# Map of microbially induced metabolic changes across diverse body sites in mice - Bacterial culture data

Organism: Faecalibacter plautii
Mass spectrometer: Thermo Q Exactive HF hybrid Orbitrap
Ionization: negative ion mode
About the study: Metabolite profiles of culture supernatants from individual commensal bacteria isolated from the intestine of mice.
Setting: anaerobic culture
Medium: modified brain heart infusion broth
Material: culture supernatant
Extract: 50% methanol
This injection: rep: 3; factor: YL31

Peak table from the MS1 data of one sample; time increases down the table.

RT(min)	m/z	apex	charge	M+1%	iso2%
2.18	85.999	1.0e4	-	-	-
2.19	357.165	1.2e4	-	-	-
2.27	225.025	1.1e4	-	-	-
2.28	146.927	1.5e4	-	-	-
2.28	309.048	1.1e4	-	-	-
2.29	451.181	8.3e4	1	22	-
2.29	293.074	6.6e4	-	-	-
2.29	325.012	2.8e4	1	11	-
2.29	259.074	2.7e4	-	-	-
2.29	119.034	2.5e4	-	-	-
2.29	100.926	2.0e4	-	-	-
2.29	452.213	1.8e4	1	26	-
2.29	473.163	1.8e4	1	28	-
2.29	332.085	1.8e4	1	15	-
2.31	273.123	9.1e4	1	15	-
2.31	467.212	7.2e4	1	22	-
2.31	309.105	2.2e4	-	-	-
2.31	483.244	1.8e4	1	25	-
2.31	181.097	1.5e4	-	-	-
2.31	275.102	1.4e4	-	-	-
2.31	341.043	1.1e4	-	-	-
2.32	171.040	1.3e4	-	-	-
2.33	225.024	1.4e4	-	-	-
2.33	499.218	1.1e4	1	27	-
2.34	226.084	1.9e4	-	-	-
2.34	489.194	1.7e4	-	-	-
2.34	261.063	1.2e4	-	-	-
2.36	117.055	2.7e4	-	-	-
2.37	141.019	2.1e4	-	-	-
2.37	310.103	1.9e4	-	-	-
2.37	115.897	1.5e4	-	-	-
2.37	146.927	1.4e4	-	-	-
2.37	277.095	1.1e4	-	-	-
2.38	326.134	2.5e4	1	16	-
2.38	348.116	1.3e4	1	20	-
2.39	83.025	6.0e4	-	-	-
2.47	343.149	5.6e4	1	18	-
2.51	84.990	1.7e4	-	-	-
2.57	139.944	4.3e4	-	-	-
2.57	157.900	4.1e4	-	-	-
2.58	146.927	1.3e4	-	-	-
2.61	109.933	1.0e4	-	-	-
2.62	57.975	1.8e4	-	-	-
2.62	203.111	1.3e4	-	-	-
2.65	100.926	1.4e4	-	-	-
2.66	117.055	5.3e4	-	-	-
2.67	88.040	7.7e4	-	-	-
2.67	117.919	6.1e4	-	-	-
2.68	275.069	1.4e4	-	-	-
2.70	192.066	8.9e4	-	-	-
2.71	281.086	5.9e4	1	11	-
2.72	235.081	1.1e4	-	-	-
2.75	117.055	5.8e4	1	5	-
2.76	260.103	1.4e4	-	-	-
2.76	229.118	1.3e4	-	-	-
2.76	271.038	1.1e4	-	-	-
2.77	190.017	4.3e4	1	7	5
2.77	100.926	1.6e4	-	-	-
2.77	112.040	1.3e4	-	-	-
2.79	89.008	1.8e4	-	-	-
2.82	83.025	6.9e4	-	-	-
2.82	117.055	5.4e4	-	-	-
2.82	155.873	2.6e4	-	-	-
2.85	89.008	2.6e4	-	-	-
2.85	221.949	2.0e4	-	-	-
2.86	197.056	7.9e4	1	9	-
2.86	89.008	4.8e4	-	-	-
2.87	176.038	8.8e4	-	-	-
2.87	161.045	4.0e4	-	-	-
2.87	216.087	2.4e4	1	11	-
2.87	313.049	1.7e4	1	14	-
2.87	229.036	1.5e4	-	-	-
2.87	119.034	1.3e4	-	-	-
2.87	325.113	1.1e4	-	-	-
2.89	198.022	3.4e4	-	-	-
2.89	244.027	1.9e4	-	-	-
2.91	89.040	6.0e4	-	-	-
2.91	100.926	2.2e4	-	-	-
2.92	89.040	6.4e4	-	-	-
2.92	89.008	3.6e4	-	-	-
2.92	184.043	1.4e4	-	-	-
2.94	89.008	6.4e4	-	-	-
2.94	157.872	1.2e4	-	-	-
2.95	83.025	7.7e4	-	-	-
2.95	116.035	4.3e4	1	6	-
2.96	105.960	8.6e4	-	-	-
2.96	89.040	7.0e4	-	-	-
2.96	89.009	4.3e4	-	-	-
2.96	247.809	1.3e4	-	-	-
2.97	89.040	7.4e4	-	-	-
2.99	89.040	5.0e4	-	-	-
3.01	89.008	8.4e4	-	-	-
3.01	188.056	6.2e4	1	7	-
3.01	116.035	4.1e4	-	-	-
3.01	89.039	4.0e4	-	-	-
3.01	100.926	2.7e4	-	-	-
3.01	89.018	1.2e4	-	-	-
3.01	96.960	1.1e4	-	-	-
3.01	157.872	1.0e4	-	-	-
3.02	244.075	2.7e4	1	11	-
3.02	155.939	1.4e4	-	-	-
3.04	89.040	7.8e4	-	-	-
3.04	89.009	6.1e4	-	-	-
3.04	89.018	1.4e4	-	-	-
3.05	89.009	8.4e4	-	-	-
3.07	89.008	9.5e4	-	-	-
3.07	83.025	8.6e4	-	-	-
3.07	89.018	1.5e4	-	-	-
3.07	411.879	1.4e4	-	-	-
3.09	182.045	1.3e4	-	-	-
3.10	89.040	8.7e4	-	-	-
3.10	89.030	1.6e4	-	-	-
3.11	89.009	8.5e4	-	-	-
3.11	89.040	3.4e4	-	-	-
3.12	89.040	3.9e4	-	-	-
3.13	89.040	5.8e4	-	-	-
3.15	89.040	8.7e4	-	-	-
3.15	89.009	7.8e4	-	-	-
3.16	89.008	9.1e4	-	-	-
3.16	89.040	7.4e4	-	-	-
3.16	240.977	1.2e4	-	-	-
3.17	89.039	2.8e4	-	-	-
3.17	106.041	1.4e4	-	-	-
3.18	138.019	2.9e4	-	-	-
3.18	215.103	1.0e4	-	-	-
3.19	116.928	1.0e5	-	-	-
3.19	312.119	4.8e4	1	14	-
3.19	89.017	3.2e4	-	-	-
3.19	160.061	2.1e4	-	-	-
3.19	147.029	1.3e4	-	-	-
3.20	217.011	6.2e4	1	8	-
3.20	144.990	1.4e4	-	-	-
3.20	88.800	1.4e4	-	-	-
3.20	137.024	1.3e4	-	-	-
3.20	89.249	1.2e4	-	-	-
3.21	117.055	5.5e4	1	7	-
3.21	188.092	4.7e4	1	11	-
3.21	100.926	3.5e4	-	-	-
3.21	334.101	3.1e4	1	13	-
3.21	172.985	3.0e4	-	-	-
3.21	186.954	2.2e4	-	-	-
3.21	144.066	1.6e4	-	-	-
3.21	249.084	1.3e4	-	-	-
3.21	269.024	1.3e4	-	-	-
3.23	87.008	6.6e4	-	-	-
3.23	169.025	5.0e4	-	-	-
3.23	124.001	4.7e4	-	-	-
3.23	196.022	4.6e4	-	-	-
3.23	84.990	3.8e4	-	-	-
3.23	111.019	3.7e4	-	-	-
3.23	339.116	2.8e4	1	14	-
3.23	295.090	2.2e4	-	-	-
3.23	234.975	1.9e4	-	-	-
3.23	136.051	1.9e4	-	-	-
3.23	191.007	1.8e4	-	-	-
3.23	190.949	1.8e4	-	-	-
3.23	251.921	1.7e4	-	-	-
3.23	280.079	1.6e4	-	-	-
3.23	183.113	1.5e4	-	-	-
3.23	285.061	1.1e4	-	-	-
3.23	69.009	1.1e4	-	-	-
3.24	372.092	1.9e4	-	-	-
3.24	133.014	1.1e4	-	-	-
3.25	110.035	4.0e4	-	-	-
3.25	353.134	1.4e4	-	-	-
3.25	154.959	1.1e4	-	-	-
3.25	170.938	1.1e4	-	-	-
3.26	128.928	1.9e4	-	-	-
3.26	400.887	1.4e4	-	-	-
3.26	191.019	1.1e4	-	-	-
3.27	142.928	1.0e5	-	-	-
3.27	189.949	8.8e4	1	9	-
3.27	312.835	5.6e4	1	23	-
3.27	146.921	5.3e4	-	-	-
3.27	214.108	5.2e4	1	9	-
3.27	333.081	5.1e4	1	19	-
3.27	201.858	4.9e4	-	-	-
3.27	244.847	4.8e4	-	-	-
3.27	236.816	4.1e4	-	-	-
3.27	186.954	4.0e4	-	-	-
3.27	235.819	2.9e4	-	-	-
3.27	297.732	2.6e4	-	-	-
3.27	198.863	2.5e4	-	-	-
3.27	295.735	2.4e4	-	-	-
3.27	145.926	2.2e4	-	-	-
3.27	288.874	1.5e4	-	-	-
3.27	349.789	1.5e4	-	-	-
3.27	202.856	1.3e4	-	-	-
3.27	245.848	1.2e4	-	-	-
3.27	232.824	1.2e4	-	-	-
3.27	299.729	1.2e4	-	-	-
3.28	182.988	1.8e4	-	-	-
3.28	351.787	1.5e4	-	-	-
3.28	144.890	1.3e4	-	-	-
3.28	199.850	1.2e4	-	-	-
3.28	174.933	1.1e4	-	-	-
3.28	145.959	1.1e4	-	-	-
3.29	89.040	1.0e5	-	-	-
3.29	144.959	9.4e4	-	-	-
3.29	218.102	5.7e4	1	11	-
3.29	377.107	4.3e4	1	16	-
3.29	356.861	4.0e4	1	23	-
3.30	115.897	1.6e4	-	-	-
3.30	328.809	1.2e4	-	-	-
3.31	100.914	3.5e4	-	-	-
3.31	337.100	2.5e4	-	-	-
3.32	256.936	4.6e4	-	-	-
3.32	100.952	3.7e4	1	12	-
3.32	310.103	2.5e4	-	-	-
3.32	353.134	2.5e4	-	-	-
3.32	261.063	2.3e4	-	-	-
3.32	343.892	1.7e4	-	-	-
3.32	411.879	1.7e4	-	-	-
3.32	263.102	1.5e4	-	-	-
3.33	201.801	6.4e4	-	-	-
3.33	230.102	2.6e4	-	-	-
3.33	146.927	1.7e4	-	-	-
3.33	293.074	1.6e4	-	-	-
3.33	187.022	1.6e4	-	-	-
3.33	115.943	1.6e4	-	-	-
3.33	229.118	1.2e4	-	-	-
3.33	144.955	1.2e4	-	-	-
3.33	451.181	1.2e4	-	-	-
3.34	250.107	4.0e4	-	-	-
3.34	204.050	3.8e4	-	-	-
3.34	100.926	3.8e4	-	-	-
3.34	89.031	2.9e4	-	-	-
3.34	309.108	2.4e4	-	-	-
3.36	68.014	8.6e4	-	-	-
3.36	100.952	3.6e4	-	-	-
3.36	152.961	1.9e4	-	-	-
3.36	296.087	1.3e4	-	-	-
3.37	89.019	2.5e4	-	-	-
3.37	323.085	2.4e4	-	-	-
3.37	437.166	1.1e4	-	-	-
3.38	89.031	2.3e4	-	-	-
3.38	325.139	1.4e4	-	-	-
3.38	243.043	1.3e4	-	-	-
3.38	318.069	1.2e4	-	-	-
3.39	89.030	3.2e4	-	-	-
3.39	194.905	2.9e4	-	-	-
3.39	89.017	1.9e4	-	-	-
3.39	89.028	1.8e4	-	-	-
3.39	279.058	1.7e4	-	-	-
3.40	89.009	3.8e4	-	-	-
3.40	167.055	1.6e4	-	-	-
3.43	206.048	1.7e4	-	-	-
3.43	325.100	1.5e4	-	-	-
3.43	226.799	1.2e4	-	-	-
3.43	298.103	1.1e4	-	-	-
3.43	169.097	1.0e4	-	-	-
3.44	89.019	2.8e4	-	-	-
3.44	115.897	1.2e4	-	-	-
3.44	244.849	1.2e4	-	-	-
3.44	281.074	1.0e4	-	-	-
3.45	89.008	1.1e5	-	-	-
3.45	121.981	3.2e4	-	-	-
3.45	193.815	3.2e4	-	-	-
3.45	109.999	2.9e4	-	-	-
3.45	89.030	2.3e4	-	-	-
3.45	89.017	1.9e4	-	-	-
3.45	250.071	1.6e4	-	-	-
3.45	246.846	1.5e4	-	-	-
3.45	231.966	1.5e4	-	-	-
3.47	243.097	6.1e4	1	12	-
3.47	329.134	4.6e4	1	22	-
3.47	212.055	3.6e4	-	-	-
3.47	107.956	2.2e4	-	-	-
3.47	89.018	2.1e4	-	-	-
3.48	117.928	5.1e4	-	-	-
3.48	287.745	1.7e4	-	-	-
3.48	201.095	1.3e4	-	-	-
3.49	89.008	4.8e4	-	-	-
3.49	157.025	2.7e4	-	-	-
3.49	158.045	1.8e4	-	-	-
3.49	226.801	1.7e4	-	-	-
3.49	170.045	1.2e4	-	-	-
3.50	226.829	6.3e4	-	-	-
3.50	224.802	5.5e4	-	-	-
3.50	247.809	3.8e4	-	-	-
3.50	89.031	2.0e4	-	-	-
3.50	380.712	1.2e4	-	-	-
3.50	227.959	1.1e4	-	-	-
3.51	266.063	3.5e4	1	13	-
3.51	249.807	1.5e4	-	-	-
3.51	289.742	1.4e4	-	-	-
3.52	216.087	1.3e4	-	-	-
3.52	351.079	1.0e4	-	-	-
3.53	94.004	5.6e4	-	-	-
3.53	180.878	1.6e4	-	-	-
3.53	144.045	1.2e4	-	-	-
3.54	89.008	1.0e5	-	-	-
3.54	240.134	5.7e4	1	12	-
3.54	213.888	2.7e4	-	-	-
3.54	330.166	1.9e4	-	-	-
3.54	276.111	1.1e4	-	-	-
3.55	160.061	3.8e4	-	-	-
3.55	59.996	3.2e4	-	-	-
3.55	89.019	2.4e4	-	-	-
3.55	89.030	2.2e4	-	-	-
3.55	162.838	1.9e4	-	-	-
3.55	198.807	1.6e4	-	-	-
3.55	148.979	1.4e4	-	-	-
3.55	274.118	1.2e4	-	-	-
3.55	196.810	1.1e4	-	-	-
3.55	100.946	1.1e4	-	-	-
3.55	297.938	1.0e4	-	-	-
3.57	89.009	9.6e4	-	-	-
3.57	98.949	4.6e4	-	-	-
3.58	96.960	7.2e4	-	-	-
3.58	100.926	3.8e4	-	-	-
3.58	215.885	1.6e4	-	-	-
3.59	124.954	5.0e4	-	-	-
3.59	243.080	1.8e4	-	-	-
3.59	346.103	1.4e4	-	-	-
3.59	362.134	1.1e4	-	-	-
3.60	61.988	6.8e4	-	-	-
3.60	129.019	5.6e4	-	-	-
3.60	100.914	3.3e4	-	-	-
3.60	89.017	2.2e4	-	-	-
3.60	101.924	1.1e4	-	-	-
3.61	135.894	1.1e5	-	-	-
3.61	229.951	9.9e4	-	-	-
3.61	148.952	8.3e4	-	-	-
3.61	139.944	6.7e4	-	-	-
3.61	245.965	5.7e4	-	-	-
3.61	132.900	4.8e4	-	-	-
3.61	144.959	4.6e4	-	-	-
3.61	173.962	4.2e4	-	-	-
3.61	187.041	3.3e4	-	-	-
3.61	270.090	3.3e4	1	19	-
3.61	174.076	2.5e4	-	-	-
3.61	220.064	2.2e4	-	-	-
3.61	318.108	1.9e4	-	-	-
3.61	413.120	1.5e4	-	-	-
3.61	173.925	1.3e4	-	-	-
3.62	89.009	7.6e4	-	-	-
3.62	181.939	2.6e4	-	-	-
3.62	397.092	1.4e4	-	-	-
3.62	230.951	1.3e4	-	-	-
3.63	117.928	6.9e4	-	-	-
3.63	184.934	5.6e4	1	10	13
3.63	102.019	5.0e4	-	-	-
3.63	137.891	3.1e4	-	-	-
3.63	97.931	2.5e4	-	-	-
3.64	151.060	6.3e4	-	-	-
3.64	136.892	2.4e4	-	-	-
3.64	109.933	1.1e4	-	-	-
3.64	89.032	1.0e4	-	-	-
3.65	199.977	2.8e4	-	-	-
3.65	145.931	1.9e4	-	-	-
3.65	258.108	1.7e4	-	-	-
3.65	156.951	1.4e4	-	-	-
3.65	225.956	1.2e4	-	-	-
3.65	186.045	1.1e4	-	-	-
3.66	113.926	7.7e4	-	-	-
3.66	107.025	4.8e4	-	-	-
3.66	100.914	3.1e4	-	-	-
3.66	272.103	2.8e4	-	-	-
3.66	263.124	2.2e4	-	-	-
3.66	243.930	1.3e4	-	-	-
3.66	251.953	1.2e4	-	-	-
3.66	294.976	1.1e4	-	-	-
3.66	257.818	1.0e4	-	-	-
3.66	209.069	1.0e4	-	-	-
3.67	89.009	9.8e4	-	-	-
3.67	144.959	4.0e4	-	-	-
3.67	267.059	3.4e4	-	-	-
3.67	174.040	3.4e4	-	-	-
3.67	399.150	2.5e4	-	-	-
3.67	200.069	1.9e4	-	-	-
3.67	339.039	1.7e4	-	-	-
3.67	289.103	1.5e4	-	-	-
3.67	138.055	1.5e4	-	-	-
3.67	298.996	1.5e4	-	-	-
3.67	347.107	1.4e4	-	-	-
3.67	284.087	1.4e4	-	-	-
3.67	257.030	1.3e4	-	-	-
3.67	286.927	1.3e4	-	-	-
3.67	83.930	1.3e4	-	-	-
3.67	373.171	1.2e4	-	-	-
3.67	285.105	1.1e4	-	-	-
3.68	94.004	8.1e4	-	-	-
3.68	258.023	4.8e4	1	18	-
3.68	311.085	3.8e4	1	17	-
3.68	396.000	3.8e4	1	13	-
3.68	373.086	3.7e4	1	19	-
3.68	379.134	2.9e4	-	-	-
3.68	251.950	2.3e4	-	-	-
3.68	306.069	2.1e4	-	-	-
3.68	364.980	1.8e4	-	-	-
3.68	148.991	1.2e4	-	-	-
3.68	182.045	1.2e4	-	-	-
3.69	89.008	9.7e4	-	-	-
3.69	89.039	7.3e4	-	-	-
3.69	296.955	6.6e4	-	-	-
3.69	241.057	6.1e4	-	-	-
3.69	232.931	5.7e4	-	-	-
3.69	337.958	4.8e4	1	10	-
3.69	351.104	4.6e4	1	18	-
